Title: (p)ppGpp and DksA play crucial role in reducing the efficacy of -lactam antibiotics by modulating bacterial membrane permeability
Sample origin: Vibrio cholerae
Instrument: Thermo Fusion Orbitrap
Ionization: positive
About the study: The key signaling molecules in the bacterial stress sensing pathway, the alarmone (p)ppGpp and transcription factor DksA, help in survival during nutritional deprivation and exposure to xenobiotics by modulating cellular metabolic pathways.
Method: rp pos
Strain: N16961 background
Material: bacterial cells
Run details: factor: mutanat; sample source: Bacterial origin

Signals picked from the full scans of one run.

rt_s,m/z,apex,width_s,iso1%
527,335.110,1.2e4,9,-
527,117.989,9.4e3,179,-
527,142.949,7.6e3,44,-
527,163.988,5.7e3,9,-
527,306.243,5.3e3,18,-
529,261.110,4.6e4,11,-
529,235.154,4.2e4,9,-
529,239.128,2.8e4,16,-
529,151.075,1.7e4,12,-
529,205.120,1.6e4,11,-
529,563.162,1.2e4,51,-
529,289.105,7.0e3,16,-
529,259.227,5.8e3,30,-
531,179.107,4.3e4,9,-
531,177.091,2.8e4,9,-
531,107.967,2.1e4,218,-
531,291.120,1.9e4,11,-
531,181.122,1.5e4,64,-
531,197.115,1.0e4,67,-
531,223.133,9.8e3,30,-
531,88.991,9.4e3,142,-
531,311.256,9.3e3,46,-
531,171.102,9.1e3,25,-
531,177.007,8.0e3,103,-
531,221.116,7.4e3,20,-
531,216.129,6.9e3,39,-
531,233.077,6.6e3,9,-
531,203.164,6.3e3,18,-
531,181.084,5.3e3,21,-
533,219.099,4.8e4,7,-
533,183.099,3.8e4,7,-
533,197.117,3.7e4,7,-
533,155.107,3.2e4,50,-
533,294.170,2.6e4,9,-
533,214.090,2.5e4,7,-
533,154.956,1.4e4,110,-
533,228.232,1.2e4,293,-
533,197.018,1.2e4,35,-
533,320.316,1.1e4,59,-
533,100.112,7.3e3,106,-
533,239.089,6.7e3,20,-
533,137.030,5.3e3,23,-
534,293.136,3.0e4,11,-
534,177.089,1.3e4,12,-
534,263.125,9.8e3,53,-
534,133.959,8.3e3,75,-
536,205.143,4.3e4,5,-
536,214.180,2.9e4,9,-
536,237.183,8.7e3,122,-
536,229.143,8.5e3,28,-
536,173.079,8.2e3,94,-
536,143.997,7.3e3,71,-
538,185.117,3.9e4,7,22
538,441.152,3.7e4,9,24
538,401.160,3.3e4,7,-
538,183.137,2.7e4,16,-
538,87.044,2.4e4,9,-
538,455.131,2.1e4,7,-
538,144.138,1.4e4,82,-
538,257.078,1.2e4,12,-
538,225.148,1.1e4,12,-
538,199.133,9.0e3,28,-
538,247.227,7.8e3,238,-
538,171.101,7.3e3,9,-
538,250.201,6.7e3,11,-
538,134.038,6.1e3,46,-
538,167.068,6.0e3,14,-
540,419.170,2.4e4,5,-
540,275.125,1.5e4,18,-
540,253.144,1.3e4,11,-
540,120.980,1.2e4,16,-
540,207.137,9.4e3,35,-
540,243.099,9.3e3,28,-
540,341.266,7.6e3,78,-
540,318.144,7.3e3,51,-
540,421.322,7.1e3,48,-
540,127.979,7.0e3,50,-
540,212.053,5.1e3,9,-
542,167.107,4.2e4,21,-
542,284.228,3.4e4,119,-
542,203.107,2.8e4,14,-
542,187.133,1.7e4,25,-
542,307.116,1.6e4,11,-
542,189.089,1.5e4,18,-
542,165.091,1.3e4,21,-
542,140.032,1.2e4,206,-
542,186.222,1.2e4,12,-
542,141.091,1.2e4,16,-
542,209.117,1.0e4,57,-
542,225.089,9.4e3,9,-
542,302.144,9.2e3,41,-
542,282.279,6.9e3,34,-
543,288.253,3.0e4,9,-
543,120.020,1.2e4,103,-
543,235.130,9.6e3,27,-
543,185.081,8.9e3,37,-
543,241.180,7.6e3,27,-
543,151.005,5.9e3,16,-
545,229.120,4.2e4,5,-
545,169.122,3.0e4,87,-
